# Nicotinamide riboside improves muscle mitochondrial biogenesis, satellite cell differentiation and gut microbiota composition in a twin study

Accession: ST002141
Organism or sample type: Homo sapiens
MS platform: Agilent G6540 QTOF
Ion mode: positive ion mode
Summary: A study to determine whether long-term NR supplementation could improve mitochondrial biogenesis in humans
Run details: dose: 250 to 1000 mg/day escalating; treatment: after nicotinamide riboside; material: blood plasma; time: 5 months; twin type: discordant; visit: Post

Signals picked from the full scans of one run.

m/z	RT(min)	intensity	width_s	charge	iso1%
382.377	4.59	6.8e2	4	-	-
111.055	4.59	6.7e2	3	-	-
174.124	4.59	6.5e2	21	-	-
227.174	4.60	9.2e2	16	-	-
180.050	4.60	6.8e2	9	-	-
435.179	4.60	3.8e2	8	-	-
156.113	4.61	6.9e2	16	-	-
243.136	4.61	5.4e2	11	-	-
224.129	4.62	1.2e3	17	-	-
193.142	4.62	7.6e2	7	-	-
336.310	4.62	6.4e2	6	-	-
145.097	4.62	4.6e2	8	-	-
358.093	4.62	4.5e2	14	-	-
214.182	4.62	4.0e2	8	-	-
151.096	4.63	2.3e3	64	-	-
142.098	4.63	6.9e2	3	-	-
316.320	4.63	5.6e2	10	-	-
111.091	4.63	5.4e2	4	-	-
430.162	4.63	4.6e2	12	-	-
398.371	4.63	3.8e2	5	-	-
707.489	4.64	9.9e2	7	1	40
226.179	4.64	7.0e2	7	-	-
365.343	4.64	6.5e2	4	-	-
171.149	4.64	5.7e2	4	-	-
295.213	4.64	4.4e2	6	-	-
435.326	4.64	3.9e2	9	-	-
382.380	4.65	1.2e3	7	-	-
364.337	4.65	7.8e2	6	-	-
243.288	4.65	7.3e2	10	-	-
283.174	4.65	4.3e2	8	-	-
222.112	4.66	8.9e2	7	-	-
162.126	4.66	5.1e2	6	-	-
256.174	4.66	4.5e2	7	-	-
80.947	4.67	9.4e2	3	-	-
251.184	4.67	6.9e2	16	-	-
409.369	4.67	4.0e2	4	-	-
250.177	4.68	8.6e2	4	-	-
450.320	4.69	5.5e2	2	-	-
173.077	4.70	1.1e3	4	-	-
1043.297	4.70	5.7e2	9	-	-
341.265	4.70	4.0e2	10	-	-
399.306	4.72	1.0e3	11	-	-
1077.288	4.72	7.8e2	9	-	-
531.385	4.72	4.7e2	7	-	-
1349.736	4.72	4.6e2	7	-	-
102.228	4.72	3.8e2	6	-	-
132.003	4.73	2.3e3	6	-	-
804.841	4.73	8.9e2	8	-	-
736.856	4.73	7.1e2	7	-	-
668.869	4.73	6.3e2	5	-	-
1553.194	4.73	5.0e2	7	-	-
1248.767	4.73	5.0e2	7	-	-
501.378	4.73	4.2e2	5	-	-
1180.772	4.73	3.8e2	10	-	-
907.826	4.74	1.2e3	10	-	-
413.323	4.74	7.1e2	10	-	-
772.851	4.74	5.4e2	10	-	-
1315.748	4.75	1.1e3	9	-	-
1111.794	4.75	8.5e2	9	-	-
487.359	4.75	8.1e2	7	-	-
1451.223	4.75	5.5e2	9	-	-
89.288	4.75	4.3e2	6	-	-
1383.734	4.76	8.4e2	9	-	-
54.924	4.76	6.0e2	7	-	-
1247.257	4.76	6.0e2	6	2	141
283.121	4.76	5.1e2	4	-	-
1145.280	4.76	5.0e2	9	-	-
1587.189	4.76	4.6e2	7	-	-
941.315	4.76	4.1e2	8	-	-
975.315	4.76	3.9e2	7	-	-
1008.803	4.77	1.5e3	9	-	-
975.810	4.77	9.5e2	9	-	-
429.317	4.77	7.0e2	7	-	-
473.342	4.77	6.1e2	5	-	-
457.347	4.77	5.3e2	8	-	-
908.824	4.77	4.3e2	7	-	-
907.323	4.77	4.2e2	8	-	-
873.330	4.77	4.0e2	7	-	-
443.333	4.78	1.2e3	9	-	-
65.019	4.78	1.1e3	8	-	-
355.282	4.78	9.9e2	10	-	-
1552.699	4.78	9.7e2	8	-	-
1586.691	4.79	2.1e3	9	1	40
140.068	4.79	1.7e3	12	-	-
1144.778	4.79	1.4e3	9	-	-
1212.763	4.79	1.2e3	9	-	-
1348.737	4.79	1.2e3	9	-	-
771.849	4.79	8.2e2	9	-	-
1417.226	4.79	6.0e2	6	-	-
1485.209	4.79	5.8e2	7	-	-
1383.236	4.79	5.1e2	9	-	-
1009.305	4.79	5.0e2	8	-	-
1553.211	4.79	4.9e2	4	-	-
1518.705	4.80	2.4e3	9	1	28
217.104	4.80	1.5e3	14	-	-
1280.748	4.80	1.3e3	9	-	-
1484.712	4.80	1.2e3	8	1	33
1076.789	4.80	1.2e3	9	-	-
1416.725	4.80	9.6e2	8	-	-
1213.265	4.80	7.6e2	8	-	-
